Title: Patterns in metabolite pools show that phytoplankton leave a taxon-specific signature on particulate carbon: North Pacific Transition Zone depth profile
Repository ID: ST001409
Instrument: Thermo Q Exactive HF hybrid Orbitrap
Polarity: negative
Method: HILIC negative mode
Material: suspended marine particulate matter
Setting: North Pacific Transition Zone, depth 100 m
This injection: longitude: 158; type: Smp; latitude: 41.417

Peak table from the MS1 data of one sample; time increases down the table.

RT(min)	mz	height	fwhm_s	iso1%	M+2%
15.87	162.067	1.1e5	10	-	-
15.88	221.801	1.1e5	11	-	-
15.90	61.009	1.9e5	18	-	-
15.91	227.561	2.3e5	7	-	-
15.91	149.009	1.2e5	9	-	-
15.95	61.018	3.7e5	8	-	-
15.95	61.003	3.0e5	5	-	-
15.95	60.980	2.3e5	7	-	-
15.95	110.035	1.5e5	18	-	-
15.96	98.973	2.4e5	18	-	-
15.96	97.205	9.9e4	7	-	-
15.98	125.035	1.4e5	6	-	-
15.99	145.051	4.8e5	8	-	-
15.99	91.029	4.0e5	8	-	-
15.99	92.024	3.2e5	19	-	-
15.99	131.036	2.8e5	6	-	-
15.99	122.035	2.5e5	6	-	-
15.99	123.055	2.3e5	33	-	-
15.99	82.040	2.2e5	16	-	-
15.99	150.067	2.1e5	17	-	-
15.99	171.067	1.8e5	7	-	-
15.99	93.008	1.5e5	8	-	-
15.99	118.903	1.5e5	18	-	-
15.99	95.024	1.4e5	7	-	-
15.99	226.054	1.2e5	10	-	-
15.99	121.040	9.5e4	14	-	-
16.01	82.029	3.3e5	7	-	-
16.01	81.045	2.1e5	30	-	-
16.01	98.024	1.7e5	12	-	-
16.01	86.024	1.7e5	27	-	-
16.01	60.976	1.6e5	11	-	-
16.01	111.055	1.4e5	6	-	-
16.01	146.071	1.0e5	9	-	-
16.02	227.557	1.9e5	7	-	-
16.02	223.798	9.4e4	5	-	-
16.04	314.878	4.7e5	82	-	-
16.04	136.051	3.8e5	23	-	-
16.05	61.036	3.8e5	28	-	-
16.07	64.000	1.9e5	13	-	-
16.09	117.018	1.4e5	14	-	-
16.10	148.051	3.2e5	21	-	-
16.10	105.045	2.7e5	18	-	-
16.10	159.067	2.6e5	10	-	-
16.10	133.051	2.3e5	11	-	-
16.10	157.051	2.2e5	24	-	-
16.12	162.893	2.2e5	23	-	-
16.12	99.969	9.7e4	13	-	-
16.13	121.051	2.7e5	10	-	-
16.13	186.078	1.6e5	8	-	-
16.13	159.893	1.3e5	12	-	-
16.13	156.894	1.2e5	13	-	-
16.13	143.071	1.0e5	14	-	-
16.15	160.892	1.0e5	18	-	-
16.16	226.054	1.1e5	5	-	-
16.18	145.051	4.7e5	9	-	-
16.18	134.035	3.1e5	22	-	-
16.18	127.896	2.8e5	32	-	-
16.18	171.067	1.8e5	13	-	-
16.18	276.843	1.7e5	33	-	-
16.18	320.828	1.4e5	14	-	-
16.20	157.015	1.1e5	16	-	-
16.21	117.928	9.6e4	10	-	-
16.21	213.074	9.1e4	9	-	-
16.23	60.974	1.8e5	58	-	-
16.23	88.003	1.2e5	9	-	-
16.24	61.009	1.9e5	8	-	-
16.24	435.921	9.8e4	8	-	-
16.29	132.056	4.8e5	6	-	-
16.31	111.019	1.4e5	11	-	-
16.34	61.998	2.4e5	15	-	-
16.34	227.561	2.3e5	23	-	-
16.34	412.845	1.9e5	39	-	-
16.34	61.009	1.7e5	10	-	-
16.37	134.894	4.1e5	20	-	-
16.37	117.018	8.3e4	12	-	-
16.40	129.055	1.6e5	49	-	-
16.41	61.027	3.6e5	20	-	-
16.41	406.016	1.3e5	8	-	-
16.43	131.036	2.1e5	6	-	-
16.43	199.170	1.3e5	17	-	-
16.45	60.975	2.3e5	26	-	-
16.46	91.039	9.1e4	6	-	-
16.48	61.003	3.4e5	8	-	-
16.48	163.062	1.8e5	8	-	-
16.48	61.010	1.6e5	14	-	-
16.49	129.091	2.1e5	67	-	-
16.49	136.891	1.5e5	35	-	-
16.52	61.018	4.4e5	9	-	-
16.54	61.009	2.5e5	14	-	-
16.54	434.827	2.3e5	56	-	-
16.54	320.828	1.1e5	6	-	-
16.54	332.838	9.4e4	10	-	-
16.56	196.885	3.7e5	54	-	-
16.56	110.035	1.7e5	9	-	-
16.56	157.015	1.2e5	19	-	-
16.57	105.045	1.7e5	18	-	-
16.57	111.019	1.0e5	11	-	-
16.57	256.237	8.9e4	7	-	-
16.60	91.039	1.4e5	13	-	-
16.60	88.003	1.2e5	7	-	-
16.62	216.831	1.5e5	35	-	-
16.62	64.000	1.4e5	10	-	-
16.63	131.036	3.5e5	7	-	-
16.63	107.024	2.9e5	21	-	-
16.63	159.067	2.5e5	9	-	-
16.63	163.062	2.4e5	21	-	-
16.63	171.067	1.5e5	14	-	-
16.63	406.016	1.2e5	18	-	-
16.65	60.979	1.2e5	12	-	-
16.67	223.798	1.1e5	12	-	-
16.68	98.024	1.3e5	22	-	-
16.70	61.027	3.1e5	23	-	-
16.71	226.054	1.1e5	26	-	-
16.73	254.857	1.3e5	8	-	-
16.74	120.056	2.9e5	13	-	-
16.74	118.040	2.2e5	8	-	-
16.74	133.051	1.9e5	21	-	-
16.76	74.024	1.3e5	15	-	-
16.78	259.840	3.9e5	59	-	-
16.79	111.056	9.9e4	7	-	-
16.81	88.003	1.2e5	16	-	-
16.82	143.915	2.8e5	18	-	-
16.84	179.882	2.2e5	18	-	-
16.84	117.018	9.5e4	7	-	-
16.87	92.024	4.1e5	30	-	-
16.87	148.051	4.0e5	13	-	-
16.87	68.013	3.7e5	22	-	-
16.87	120.056	3.3e5	16	-	-
16.87	134.035	2.8e5	21	-	-
16.87	99.925	2.4e5	24	-	-
16.87	124.051	2.2e5	17	-	-
16.87	99.019	1.6e5	8	-	-
16.87	91.039	1.1e5	5	-	-
16.87	118.903	1.0e5	9	-	-
16.88	117.928	1.7e5	38	-	-
16.92	249.977	2.1e5	118	-	-
16.95	61.018	3.4e5	16	-	-
16.96	81.045	2.9e5	11	-	-
16.96	121.051	2.6e5	19	-	-
16.96	101.035	1.9e5	70	-	-
16.96	114.019	9.2e4	13	-	-
16.98	260.874	9.1e4	12	-	-
16.99	74.024	1.2e5	5	-	-
16.99	113.023	9.1e4	8	-	-
17.01	134.035	3.1e5	7	-	-
17.01	136.051	3.0e5	10	-	-
17.01	131.036	2.8e5	7	-	-
17.01	159.067	2.2e5	8	-	-
17.01	130.040	2.1e5	29	-	-
17.01	157.051	2.1e5	8	-	-
17.01	199.170	1.4e5	18	-	-
17.04	163.062	2.4e5	7	-	-
17.04	456.809	2.1e5	80	-	-
17.04	406.016	8.6e4	7	-	-
17.06	348.870	3.7e5	37	-	-
17.06	227.556	1.8e5	15	-	-
17.09	61.010	1.8e5	8	-	-
17.10	213.073	1.0e5	14	-	-
17.12	132.867	2.0e5	24	-	-
17.13	225.796	1.1e5	12	-	-
17.15	346.873	4.1e5	42	-	-
17.15	358.842	1.5e5	45	-	-
17.17	214.833	3.7e5	59	-	-
17.17	107.024	1.9e5	7	-	-
17.18	450.792	1.9e5	106	-	-
17.18	171.139	1.8e5	64	-	-
17.20	61.027	3.3e5	15	-	-
17.20	60.974	2.1e5	39	-	-
17.20	116.906	1.3e5	18	-	-
17.21	61.004	1.9e5	19	-	-
17.21	107.933	9.8e4	6	-	-
17.23	218.905	2.0e5	57	-	-
17.23	150.067	1.9e5	30	-	-
17.26	171.067	2.0e5	11	-	-
17.26	61.037	1.3e5	13	-	-
17.28	61.018	2.8e5	17	-	-
17.28	74.024	1.3e5	23	-	-
17.29	223.798	1.9e5	39	-	-
17.31	221.801	1.6e5	35	-	-
17.31	118.903	1.4e5	17	-	-
17.31	226.054	1.3e5	9	-	-
17.32	145.051	4.5e5	9	-	-
17.32	121.051	2.4e5	13	-	-
17.32	105.045	2.2e5	12	-	-
17.32	157.051	1.7e5	8	-	-
17.32	65.013	1.3e5	9	-	-
17.34	61.003	2.3e5	14	-	-
17.34	88.003	1.2e5	10	-	-
17.34	91.039	9.8e4	11	-	-
17.34	225.796	9.5e4	15	-	-
17.35	227.560	1.9e5	7	-	-
17.35	143.071	1.2e5	11	-	-
17.37	79.956	1.5e5	38	-	-
17.37	406.016	1.1e5	8	-	-
17.38	134.864	2.0e5	17	-	-
17.38	196.931	1.0e5	11	-	-
17.38	213.073	9.5e4	7	-	-
17.42	374.807	1.7e5	23	-	-
17.45	199.170	1.2e5	9	-	-
17.48	137.940	2.4e5	28	-	-
17.48	171.067	1.1e5	7	-	-
17.49	352.824	2.1e5	44	-	-
17.49	60.974	1.7e5	14	-	-
17.53	61.998	1.9e5	17	-	-
17.54	86.024	1.7e5	10	-	-
17.56	61.027	3.4e5	32	-	-
17.57	145.051	4.4e5	10	-	-
17.57	68.013	3.1e5	30	-	-
17.57	136.051	2.9e5	8	-	-
17.57	61.010	2.2e5	9	-	-
17.57	65.013	2.2e5	7	-	-
17.57	110.035	1.9e5	4	-	-
17.57	111.055	1.5e5	8	-	-
17.57	125.035	1.3e5	7	-	-
17.59	60.975	1.2e5	6	-	-
17.59	100.039	9.6e4	6	-	-
17.60	130.040	2.4e5	10	-	-
17.60	159.067	1.9e5	7	-	-
17.60	81.045	1.6e5	11	-	-
17.60	157.051	1.4e5	14	-	-
17.60	111.019	1.0e5	12	-	-
17.63	116.906	1.3e5	6	-	-
17.63	138.019	1.1e5	33	-	-
17.65	134.035	1.9e5	16	-	-
17.65	107.043	1.8e5	14	-	-
17.65	150.067	1.7e5	13	-	-
17.65	82.040	1.4e5	15	-	-
17.67	61.002	4.6e5	10	-	-
17.68	226.054	1.1e5	12	-	-
17.70	227.561	1.7e5	9	-	-
17.70	61.008	1.6e5	9	-	-
17.70	91.039	1.4e5	6	-	-
17.70	149.046	9.2e4	10	-	-
17.71	99.019	1.1e5	12	-	-
17.73	99.925	3.6e5	17	-	-
17.74	165.019	2.8e5	11	-	-
17.74	133.051	2.1e5	15	-	-
17.74	131.036	1.8e5	15	-	-
17.74	107.024	1.3e5	23	-	-
17.76	136.891	2.6e5	11	-	-
17.76	137.035	1.1e5	19	-	-
17.78	259.840	4.6e5	14	-	-
17.78	61.009	2.1e5	27	-	-
17.78	60.974	1.9e5	11	-	-
17.78	60.973	1.5e5	12	-	-
17.78	173.104	1.1e5	8	-	-
17.79	117.928	3.7e5	11	-	-
17.81	179.882	2.4e5	19	-	-
17.82	88.003	9.5e4	24	-	-
17.84	129.055	2.0e5	40	-	-
17.85	434.827	1.3e5	25	-	-
17.87	143.915	3.4e5	18	-	-
17.87	131.035	3.4e5	8	-	-
17.87	171.067	2.2e5	8	-	-
17.87	157.051	2.2e5	16	-	-
17.87	150.067	2.2e5	4	-	-
17.87	95.024	1.9e5	12	-	-
17.87	110.035	1.8e5	6	-	-
17.87	60.977	1.5e5	19	-	-
17.87	186.078	1.1e5	6	-	-
17.89	145.051	4.4e5	7	-	-
17.89	136.051	3.5e5	5	-	-
17.89	81.045	2.3e5	6	-	-
17.89	358.842	1.6e5	45	-	-
17.89	143.071	1.5e5	17	-	-
17.89	157.015	1.2e5	20	-	-
17.89	199.170	1.2e5	9	-	-
17.90	148.051	3.6e5	7	-	-
17.90	92.024	3.5e5	16	-	-
17.90	122.035	3.4e5	7	-	-
17.90	163.062	3.0e5	8	-	-
17.90	105.045	2.8e5	8	-	-
17.90	82.040	2.8e5	6	-	-
17.90	82.029	2.5e5	8	-	-
17.90	98.024	2.4e5	6	-	-
17.90	227.556	2.1e5	19	-	-
17.90	107.024	2.1e5	6	-	-
17.90	111.055	2.0e5	4	-	-
17.90	121.051	2.0e5	25	-	-
17.90	130.040	2.0e5	17	-	-
17.90	147.067	1.8e5	6	-	-
17.90	123.055	1.8e5	8	-	-
17.90	108.019	1.6e5	7	-	-
17.90	125.035	1.5e5	8	-	-
17.90	96.008	1.4e5	4	-	-
17.90	189.078	1.4e5	21	-	-
17.90	162.067	1.4e5	5	-	-
17.90	97.040	1.3e5	8	-	-
17.90	149.046	1.2e5	4	-	-
17.92	124.051	2.3e5	9	-	-
17.92	159.067	2.0e5	6	-	-
17.92	118.040	1.8e5	15	-	-
17.92	65.997	1.7e5	5	-	-
17.98	149.009	2.6e5	25	-	-
18.04	227.558	2.2e5	47	-	-
18.06	82.029	4.4e5	6	-	-
18.06	112.936	2.2e5	13	-	-
18.06	110.035	1.9e5	8	-	-
18.06	111.019	1.7e5	8	-	-
18.06	175.062	1.3e5	8	-	-
18.06	79.956	1.3e5	7	-	-
18.07	91.039	1.2e5	41	-	-
18.07	132.867	9.2e4	8	-	-
18.09	61.009	2.2e5	24	-	-
18.09	472.774	1.2e5	16	-	-
18.10	131.036	2.9e5	10	-	-
18.10	122.035	2.9e5	21	-	-
18.14	213.073	1.2e5	8	-	-
18.14	144.975	9.2e4	8	-	-
18.15	137.035	1.3e5	30	-	-
18.17	228.997	1.0e5	7	-	-
18.18	92.024	3.7e5	12	-	-
18.18	68.013	3.7e5	11	-	-
18.18	138.066	1.5e5	17	-	-
18.18	97.040	1.5e5	11	-	-
18.18	125.035	1.4e5	11	-	-
18.20	434.827	1.4e5	12	-	-
18.21	60.974	2.0e5	23	-	-
18.21	138.019	1.8e5	13	-	-
18.21	216.831	1.4e5	48	-	-
18.29	61.027	3.8e5	75	-	-
18.29	118.040	1.7e5	6	-	-
18.29	226.054	1.2e5	13	-	-
18.31	91.029	4.8e5	12	-	-
18.31	60.974	2.0e5	20	-	-
18.31	374.806	1.8e5	68	-	-
18.31	116.906	1.3e5	20	-	-
18.32	134.035	2.5e5	9	-	-
18.32	159.067	2.0e5	21	-	-
18.32	133.051	1.7e5	22	-	-
18.32	157.015	1.5e5	13	-	-
18.32	175.062	1.5e5	7	-	-
18.34	99.925	1.2e5	4	-	-
18.37	60.979	2.6e5	27	-	-
18.39	152.917	3.6e5	106	-	-
18.39	86.024	1.5e5	6	-	-
18.40	98.973	1.2e5	5	-	-
18.42	227.560	1.6e5	8	-	-
18.43	294.850	1.2e5	11	-	-
18.48	221.801	1.4e5	25	-	-
18.50	103.998	8.6e4	8	-	-
18.51	61.037	2.0e5	13	-	-
18.53	196.976	3.8e5	9	-	-
18.53	138.019	8.9e4	12	-	-
18.54	143.071	1.2e5	33	-	-
18.62	396.789	1.0e5	8	-	-
18.64	115.076	4.3e5	18	-	-
18.64	61.004	2.4e5	72	-	-
18.64	107.933	1.0e5	10	-	-
18.65	61.009	2.4e5	17	-	-
18.65	232.875	2.0e5	22	-	-
18.67	92.024	4.2e5	6	-	-
18.67	171.067	2.4e5	5	-	-
18.67	118.040	2.1e5	4	-	-
18.67	61.027	2.0e5	9	-	-
18.67	294.850	1.7e5	39	-	-
18.67	121.051	1.7e5	15	-	-
18.67	156.943	1.6e5	22	-	-
18.69	129.091	1.8e5	43	-	-
18.70	60.957	3.7e5	133	-	-
18.70	143.915	1.6e5	31	-	-
18.70	456.809	1.5e5	17	-	-
18.72	99.925	1.9e5	8	-	-
18.73	199.170	1.0e5	8	-	-
18.76	60.976	1.4e5	10	-	-
18.76	158.008	1.3e5	10	-	-
18.78	214.833	3.1e5	37	-	-
18.78	61.004	2.1e5	10	-	-
18.78	60.974	1.9e5	22	-	-
18.78	224.906	1.2e5	13	-	-
18.78	221.801	9.0e4	7	-	-
18.80	61.008	2.5e5	40	-	-
18.80	144.975	1.0e5	14	-	-
18.81	74.024	1.5e5	27	-	-
18.81	157.015	1.4e5	30	-	-
18.83	227.559	1.8e5	8	-	-
18.86	456.809	1.5e5	7	-	-
18.88	254.857	3.3e5	58	-	-
18.89	91.039	1.0e5	12	-	-
18.91	223.798	1.8e5	42	-	-
18.91	218.905	1.3e5	31	-	-
18.92	148.051	4.6e5	4	-	-
18.92	118.040	3.9e5	5	-	-
18.92	175.062	3.1e5	6	-	-
18.92	130.040	3.0e5	6	-	-
18.92	133.051	2.7e5	15	-	-
18.92	157.051	2.7e5	15	-	-
18.92	111.055	2.2e5	12	-	-
18.92	162.067	2.2e5	14	-	-
18.92	108.019	1.9e5	11	-	-
18.92	97.040	1.7e5	30	-	-
18.92	147.067	1.4e5	9	-	-
18.92	167.057	7.5e4	13	-	-
18.94	64.000	1.2e5	17	-	-
18.94	96.008	1.2e5	7	-	-
18.95	61.037	1.2e5	10	-	-
18.95	107.933	8.9e4	7	-	-
19.00	65.013	3.7e5	12	-	-
19.00	348.870	2.7e5	11	-	-
19.00	66.009	2.2e5	11	-	-
